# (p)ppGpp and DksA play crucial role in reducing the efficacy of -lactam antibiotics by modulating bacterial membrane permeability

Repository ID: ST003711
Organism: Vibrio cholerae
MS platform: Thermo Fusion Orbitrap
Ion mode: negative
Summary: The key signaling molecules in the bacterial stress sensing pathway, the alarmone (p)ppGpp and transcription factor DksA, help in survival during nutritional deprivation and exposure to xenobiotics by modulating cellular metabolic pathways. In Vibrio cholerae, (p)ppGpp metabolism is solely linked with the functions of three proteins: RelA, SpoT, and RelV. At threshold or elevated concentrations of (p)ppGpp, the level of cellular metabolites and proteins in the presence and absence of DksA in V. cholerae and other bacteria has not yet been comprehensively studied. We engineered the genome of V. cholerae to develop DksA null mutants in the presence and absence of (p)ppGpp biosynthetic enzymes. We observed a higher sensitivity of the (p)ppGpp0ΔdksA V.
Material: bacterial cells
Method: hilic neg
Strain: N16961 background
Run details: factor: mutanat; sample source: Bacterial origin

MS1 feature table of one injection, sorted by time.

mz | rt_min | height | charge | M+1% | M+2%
612.454 | 3.24 | 9.1e3 | - | - | -
986.111 | 3.24 | 9.0e3 | - | - | -
686.386 | 3.24 | 8.7e3 | - | - | -
618.445 | 3.24 | 8.0e3 | - | - | -
672.410 | 3.24 | 7.4e3 | - | - | -
382.886 | 3.24 | 7.0e3 | - | - | -
302.746 | 3.24 | 7.0e3 | - | - | -
470.580 | 3.24 | 6.9e3 | - | - | -
636.417 | 3.24 | 6.3e3 | - | - | -
318.720 | 3.27 | 3.2e4 | - | - | -
410.624 | 3.27 | 2.3e4 | - | - | -
121.944 | 3.27 | 1.9e4 | - | - | -
706.355 | 3.27 | 1.8e4 | - | - | -
704.357 | 3.27 | 1.4e4 | - | - | -
560.487 | 3.27 | 1.3e4 | - | - | -
710.349 | 3.27 | 8.0e3 | - | - | -
356.742 | 3.27 | 7.6e3 | - | - | -
974.131 | 3.27 | 6.7e3 | - | - | -
694.375 | 3.27 | 6.3e3 | - | - | -
202.960 | 3.27 | 6.2e3 | - | - | -
145.950 | 3.27 | 6.2e3 | - | - | -
160.844 | 3.27 | 5.5e3 | - | - | -
252.819 | 3.27 | 5.4e3 | - | - | -
298.752 | 3.27 | 5.3e3 | - | - | -
260.762 | 3.30 | 4.4e4 | - | - | -
688.383 | 3.30 | 1.6e4 | - | - | -
330.069 | 3.30 | 1.4e4 | - | - | -
300.869 | 3.30 | 1.3e4 | - | - | -
414.939 | 3.30 | 1.2e4 | - | - | -
130.957 | 3.30 | 1.2e4 | - | - | -
168.858 | 3.30 | 8.7e3 | - | - | -
300.749 | 3.30 | 8.3e3 | - | - | -
350.758 | 3.30 | 7.7e3 | - | - | -
93.034 | 3.30 | 7.4e3 | - | - | -
343.742 | 3.30 | 6.9e3 | - | - | -
585.508 | 3.30 | 5.3e3 | - | - | -
171.947 | 3.30 | 5.1e3 | - | - | -
254.080 | 3.33 | 3.9e4 | - | - | -
285.783 | 3.33 | 1.3e4 | - | - | -
281.099 | 3.33 | 1.2e4 | - | - | -
276.825 | 3.33 | 1.1e4 | - | - | -
278.822 | 3.33 | 9.5e3 | - | - | -
433.649 | 3.33 | 8.0e3 | - | - | -
219.845 | 3.33 | 7.9e3 | - | - | -
450.916 | 3.33 | 7.1e3 | - | - | -
118.969 | 3.33 | 6.7e3 | - | - | -
160.935 | 3.33 | 6.0e3 | - | - | -
388.664 | 3.33 | 5.8e3 | - | - | -
410.222 | 3.33 | 5.2e3 | - | - | -
384.831 | 3.33 | 5.2e3 | - | - | -
160.061 | 3.36 | 4.7e4 | - | - | -
330.700 | 3.36 | 4.5e4 | - | - | -
129.092 | 3.36 | 3.3e4 | - | - | -
164.839 | 3.36 | 2.0e4 | - | - | -
240.793 | 3.36 | 1.9e4 | - | - | -
266.796 | 3.36 | 1.3e4 | - | - | -
122.033 | 3.36 | 8.2e3 | - | - | -
166.834 | 3.36 | 7.6e3 | - | - | -
340.729 | 3.36 | 6.8e3 | - | - | -
263.890 | 3.36 | 5.2e3 | - | - | -
299.259 | 3.36 | 5.0e3 | - | - | -
103.040 | 3.39 | 2.5e4 | - | - | -
466.585 | 3.39 | 2.1e4 | - | - | -
162.842 | 3.39 | 1.9e4 | - | - | -
304.054 | 3.39 | 1.9e4 | - | - | -
244.787 | 3.39 | 1.4e4 | - | - | -
343.002 | 3.39 | 7.4e3 | - | - | -
120.929 | 3.39 | 6.7e3 | - | - | -
378.980 | 3.39 | 6.6e3 | - | - | -
302.867 | 3.39 | 6.6e3 | - | - | -
488.871 | 3.39 | 6.1e3 | - | - | -
270.791 | 3.39 | 6.0e3 | - | - | -
267.233 | 3.39 | 5.7e3 | - | - | -
144.030 | 3.39 | 5.7e3 | - | - | -
564.801 | 3.39 | 5.3e3 | - | - | -
240.952 | 3.39 | 5.3e3 | - | - | -
326.752 | 3.39 | 5.2e3 | - | - | -
387.275 | 3.39 | 5.2e3 | - | - | -
670.413 | 3.39 | 5.1e3 | - | - | -
639.524 | 3.39 | 5.1e3 | - | - | -
637.526 | 3.39 | 4.7e3 | - | - | -
290.841 | 3.42 | 1.2e4 | - | - | -
187.061 | 3.42 | 1.1e4 | - | - | -
376.983 | 3.42 | 9.2e3 | - | - | -
208.935 | 3.42 | 8.2e3 | - | - | -
189.861 | 3.42 | 7.5e3 | - | - | -
406.949 | 3.42 | 7.0e3 | - | - | -
166.835 | 3.42 | 6.9e3 | - | - | -
376.799 | 3.42 | 6.5e3 | - | - | -
452.913 | 3.42 | 6.0e3 | - | - | -
374.802 | 3.42 | 5.9e3 | - | - | -
489.661 | 3.42 | 5.9e3 | - | - | -
287.781 | 3.42 | 5.5e3 | - | - | -
697.482 | 3.42 | 5.4e3 | - | - | -
118.041 | 3.42 | 5.2e3 | - | - | -
112.023 | 3.42 | 4.8e3 | - | - | -
676.404 | 3.42 | 4.8e3 | - | - | -
159.992 | 3.42 | 4.6e3 | - | - | -
305.047 | 3.45 | 4.4e4 | - | - | -
316.723 | 3.45 | 4.1e4 | - | - | -
237.092 | 3.45 | 2.6e4 | - | - | -
262.759 | 3.45 | 1.5e4 | - | - | -
91.030 | 3.45 | 1.3e4 | - | - | -
342.726 | 3.45 | 1.1e4 | - | - | -
416.936 | 3.45 | 8.5e3 | - | - | -
280.812 | 3.45 | 7.7e3 | - | - | -
310.898 | 3.45 | 7.0e3 | - | - | -
352.755 | 3.45 | 6.9e3 | - | - | -
261.893 | 3.45 | 6.7e3 | - | - | -
282.809 | 3.45 | 6.5e3 | - | - | -
128.999 | 3.45 | 6.2e3 | - | - | -
502.657 | 3.45 | 5.4e3 | - | - | -
127.015 | 3.45 | 5.2e3 | - | - | -
226.937 | 3.45 | 5.1e3 | - | - | -
256.822 | 3.45 | 4.7e3 | - | - | -
268.077 | 3.48 | 5.2e4 | - | - | -
242.790 | 3.48 | 2.5e4 | - | - | -
120.928 | 3.48 | 2.5e4 | - | - | -
341.006 | 3.48 | 2.4e4 | - | - | -
259.816 | 3.48 | 2.1e4 | - | - | -
99.926 | 3.48 | 1.3e4 | - | - | -
351.035 | 3.48 | 9.5e3 | - | - | -
104.954 | 3.48 | 8.9e3 | - | - | -
108.021 | 3.48 | 7.9e3 | - | - | -
366.770 | 3.48 | 7.2e3 | - | - | -
286.854 | 3.48 | 6.5e3 | - | - | -
344.723 | 3.48 | 6.2e3 | - | - | -
285.271 | 3.48 | 5.8e3 | - | - | -
314.885 | 3.48 | 5.5e3 | - | - | -
970.137 | 3.48 | 5.1e3 | - | - | -
304.034 | 3.51 | 2.1e4 | - | - | -
292.838 | 3.51 | 1.0e4 | - | - | -
215.033 | 3.51 | 8.2e3 | - | - | -
490.869 | 3.51 | 7.4e3 | - | - | -
992.103 | 3.51 | 6.7e3 | - | - | -
364.773 | 3.51 | 6.1e3 | - | - | -
713.456 | 3.51 | 5.6e3 | - | - | -
148.941 | 3.51 | 5.4e3 | - | - | -
397.080 | 3.51 | 5.2e3 | - | - | -
380.889 | 3.54 | 8.0e3 | - | - | -
325.032 | 3.54 | 6.7e3 | - | - | -
85.004 | 3.54 | 5.8e3 | - | - | -
243.978 | 3.57 | 1.6e4 | - | - | -
188.093 | 3.57 | 1.4e4 | - | - | -
365.051 | 3.57 | 1.2e4 | - | - | -
93.009 | 3.57 | 4.7e3 | - | - | -
72.009 | 3.57 | 4.6e3 | - | - | -
223.975 | 3.60 | 4.1e4 | - | - | -
299.905 | 3.60 | 2.4e4 | - | - | -
317.910 | 3.60 | 1.8e4 | - | - | -
167.021 | 3.60 | 1.4e4 | - | - | -
225.972 | 3.60 | 1.3e4 | - | - | -
245.975 | 3.60 | 8.5e3 | - | - | -
136.997 | 3.60 | 6.8e3 | - | - | -
283.931 | 3.60 | 6.5e3 | - | - | -
631.612 | 3.60 | 5.6e3 | - | - | -
242.221 | 3.60 | 5.4e3 | - | - | -
169.087 | 3.60 | 4.9e3 | - | - | -
453.229 | 3.60 | 4.9e3 | - | - | -
208.001 | 3.63 | 9.8e3 | - | - | -
281.934 | 3.63 | 9.2e3 | - | - | -
173.057 | 3.63 | 7.2e3 | - | - | -
360.903 | 3.63 | 6.5e3 | - | - | -
309.934 | 3.63 | 5.6e3 | - | - | -
633.609 | 3.63 | 5.2e3 | - | - | -
333.884 | 3.66 | 4.2e4 | - | - | -
337.879 | 3.66 | 1.8e4 | - | - | -
707.542 | 3.66 | 9.5e3 | - | - | -
234.158 | 3.66 | 9.5e3 | - | - | -
560.863 | 3.66 | 8.7e3 | - | - | -
220.083 | 3.66 | 6.9e3 | - | - | -
586.591 | 3.66 | 6.8e3 | - | - | -
709.539 | 3.66 | 6.4e3 | - | - | -
231.135 | 3.66 | 6.4e3 | - | - | -
454.700 | 3.69 | 1.8e4 | - | - | -
528.633 | 3.69 | 1.2e4 | - | - | -
385.100 | 3.69 | 1.1e4 | - | - | -
604.563 | 3.69 | 5.2e3 | - | - | -
100.004 | 3.69 | 4.6e3 | - | - | -
201.997 | 3.71 | 3.0e4 | - | - | -
248.019 | 3.71 | 1.7e4 | - | - | -
526.636 | 3.71 | 1.7e4 | - | - | -
117.035 | 3.71 | 1.4e4 | - | - | -
312.869 | 3.71 | 1.3e4 | - | - | -
117.005 | 3.71 | 1.1e4 | - | - | -
306.835 | 3.71 | 9.7e3 | - | - | -
602.566 | 3.71 | 9.2e3 | - | - | -
116.683 | 3.71 | 7.0e3 | - | - | -
531.817 | 3.71 | 6.8e3 | - | - | -
364.794 | 3.71 | 6.8e3 | - | - | -
676.498 | 3.71 | 6.5e3 | - | - | -
199.022 | 3.71 | 6.1e3 | - | - | -
513.846 | 3.71 | 5.4e3 | - | - | -
682.618 | 3.71 | 5.0e3 | - | - | -
232.903 | 3.71 | 4.7e3 | - | - | -
473.218 | 3.74 | 4.2e4 | 1 | 34 | -
217.971 | 3.74 | 3.3e4 | - | - | -
378.770 | 3.74 | 3.0e4 | - | - | -
264.885 | 3.74 | 2.6e4 | - | - | -
458.823 | 3.74 | 2.0e4 | - | - | -
